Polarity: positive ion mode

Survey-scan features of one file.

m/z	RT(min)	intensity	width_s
570.599	15.62	2.1e1	9
673.659	15.62	1.9e1	4
559.391	15.62	1.2e1	3
646.627	15.63	4.2e1	6
616.583	15.63	3.6e1	7
508.265	15.63	1.7e1	3
648.650	15.64	4.1e1	3
927.256	15.64	2.0e1	9
651.655	15.64	1.7e1	5
215.129	15.64	1.7e1	8
182.967	15.64	5.3e1	9
660.644	15.64	3.7e1	15
614.570	15.64	2.7e1	11
494.465	15.64	2.6e1	10
653.675	15.64	1.8e1	9
149.027	15.64	1.2e1	5
406.334	15.65	4.7e1	3
658.627	15.65	3.3e1	6
575.531	15.65	2.5e1	4
509.492	15.65	1.7e1	2
518.467	15.65	1.5e1	4
226.953	15.65	1.5e1	9
730.735	15.65	1.5e1	4
497.488	15.65	1.5e1	3
117.960	15.65	1.2e1	5
662.656	15.66	3.8e1	11
595.599	15.66	2.7e1	8
587.538	15.66	2.6e1	8
666.679	15.66	2.5e1	6
665.682	15.66	2.1e1	3
702.703	15.66	2.1e1	6
170.101	15.66	1.2e1	6
399.298	15.66	1.1e1	5
585.514	15.66	1.1e1	4
562.541	15.67	4.7e1	4
660.653	15.67	3.5e1	7
560.511	15.67	3.4e1	4
637.661	15.67	3.1e1	12
688.685	15.67	2.7e1	5
568.446	15.67	2.5e1	6
661.460	15.67	2.2e1	3
602.563	15.68	4.2e1	11
638.652	15.68	3.5e1	5
670.618	15.68	2.4e1	8
692.709	15.68	2.1e1	7
527.541	15.68	1.9e1	3
928.260	15.68	1.2e1	4
553.555	15.69	3.8e1	12
647.646	15.69	2.8e1	5
484.480	15.69	2.4e1	3
525.519	15.69	2.1e1	8
656.497	15.69	1.4e1	5
621.620	15.69	3.4e1	19
605.582	15.69	3.1e1	7
146.982	15.69	3.0e1	12
593.585	15.69	2.9e1	10
628.586	15.69	2.9e1	7
704.705	15.69	2.4e1	7
542.570	15.69	2.3e1	3
631.603	15.69	2.1e1	3
468.453	15.69	1.6e1	5
679.682	15.69	1.3e1	5
510.504	15.70	4.7e1	37
579.556	15.70	3.1e1	4
514.525	15.70	1.9e1	4
716.714	15.70	1.6e1	9
157.087	15.70	1.3e1	5
488.768	15.70	1.1e1	3
646.625	15.71	4.5e1	7
574.533	15.71	4.1e1	6
567.570	15.71	3.5e1	8
520.484	15.71	3.2e1	7
686.665	15.71	2.5e1	11
546.502	15.71	2.5e1	6
665.667	15.71	1.9e1	6
480.452	15.71	1.7e1	4
301.151	15.71	1.7e1	4
728.706	15.71	1.5e1	9
675.679	15.71	1.2e1	4
540.553	15.72	4.8e1	22
650.656	15.72	4.6e1	17
548.515	15.72	4.5e1	10
581.585	15.72	3.4e1	8
563.538	15.72	2.7e1	7
700.686	15.72	2.7e1	4
558.497	15.72	2.4e1	10
273.169	15.72	2.0e1	4
182.194	15.72	1.7e1	8
698.664	15.72	1.6e1	3
511.520	15.72	1.4e1	11
578.558	15.73	5.5e1	4
142.989	15.73	2.7e1	5
677.684	15.73	2.3e1	9
617.584	15.73	2.2e1	7
603.565	15.73	2.2e1	13
645.626	15.73	2.1e1	6
714.688	15.73	1.6e1	6
140.958	15.73	1.5e1	5
591.572	15.74	2.8e1	4
688.669	15.74	2.8e1	11
583.599	15.74	1.9e1	5
518.478	15.74	1.8e1	4
186.982	15.75	4.3e1	15
522.507	15.75	4.2e1	38
510.498	15.75	3.9e1	4
512.518	15.75	3.8e1	18
638.663	15.75	3.8e1	3
165.994	15.75	2.9e1	15
619.602	15.75	2.8e1	27
532.494	15.75	2.8e1	10
484.490	15.75	2.2e1	4
158.965	15.75	2.1e1	4
584.516	15.75	2.0e1	5
598.635	15.75	1.9e1	4
185.115	15.75	1.4e1	2
265.960	15.75	1.1e1	6
628.578	15.75	3.2e1	6
556.575	15.75	2.7e1	6
496.485	15.75	2.5e1	8
603.557	15.75	2.4e1	3
525.527	15.75	2.0e1	6
626.673	15.75	1.7e1	2
732.755	15.75	1.7e1	5
136.024	15.75	1.7e1	7
621.434	15.75	1.3e1	5
562.536	15.76	5.6e1	18
635.634	15.76	2.9e1	19
652.671	15.76	2.9e1	18
637.647	15.76	2.6e1	6
567.557	15.76	2.5e1	2
535.495	15.76	2.1e1	4
103.956	15.76	1.7e1	11
470.475	15.76	1.6e1	5
708.763	15.76	1.4e1	4
523.512	15.77	2.8e1	8
527.536	15.77	1.8e1	12
524.408	15.77	1.8e1	6
681.705	15.77	1.3e1	7
664.686	15.78	3.9e1	6
611.648	15.78	1.8e1	5
687.675	15.78	1.6e1	5
284.916	15.79	2.7e1	6
229.145	15.79	2.0e1	16
716.698	15.79	1.9e1	5
509.484	15.79	1.8e1	6
687.665	15.79	1.2e1	5
553.560	15.80	3.8e1	7
565.555	15.80	3.5e1	8
539.543	15.80	3.3e1	12
597.616	15.80	3.1e1	5
623.630	15.80	2.8e1	6
615.575	15.80	1.8e1	8
486.512	15.80	1.3e1	5
588.551	15.80	4.9e1	23
572.525	15.80	2.6e1	13
663.659	15.80	2.2e1	4
484.484	15.80	2.2e1	6
703.669	15.80	1.7e1	5
548.516	15.81	4.8e1	18
591.565	15.81	3.6e1	16
577.548	15.81	3.4e1	15
520.493	15.81	3.3e1	6
413.270	15.81	3.1e1	9
587.524	15.81	2.3e1	3
631.608	15.81	2.3e1	2
715.187	15.81	1.7e1	10
624.640	15.82	5.3e1	33
576.548	15.82	5.3e1	7
596.614	15.82	4.7e1	3
570.582	15.82	3.4e1	4
498.509	15.82	2.8e1	4
603.562	15.82	2.6e1	4
158.966	15.82	2.4e1	4
528.550	15.82	2.2e1	9
705.714	15.82	1.7e1	7
596.609	15.83	4.9e1	18
542.575	15.83	2.7e1	4
647.636	15.83	2.5e1	5
680.706	15.83	2.1e1	5
504.461	15.83	1.3e1	5
146.985	15.84	3.8e1	9
593.582	15.84	3.5e1	6
614.561	15.84	3.3e1	9
103.959	15.84	2.0e1	5
354.199	15.84	1.8e1	3
717.700	15.84	1.6e1	7
617.420	15.84	1.4e1	6
149.023	15.84	1.2e1	3
529.375	15.85	5.2e1	4
560.516	15.85	4.3e1	7
223.992	15.85	3.5e1	8
558.509	15.85	2.0e1	5
523.501	15.85	2.0e1	5
102.129	15.85	1.9e1	21
472.481	15.85	1.1e1	4
140.998	15.86	4.3e1	11
650.664	15.86	4.2e1	5
577.559	15.86	3.3e1	7
692.697	15.86	2.5e1	5
338.345	15.86	2.4e1	5
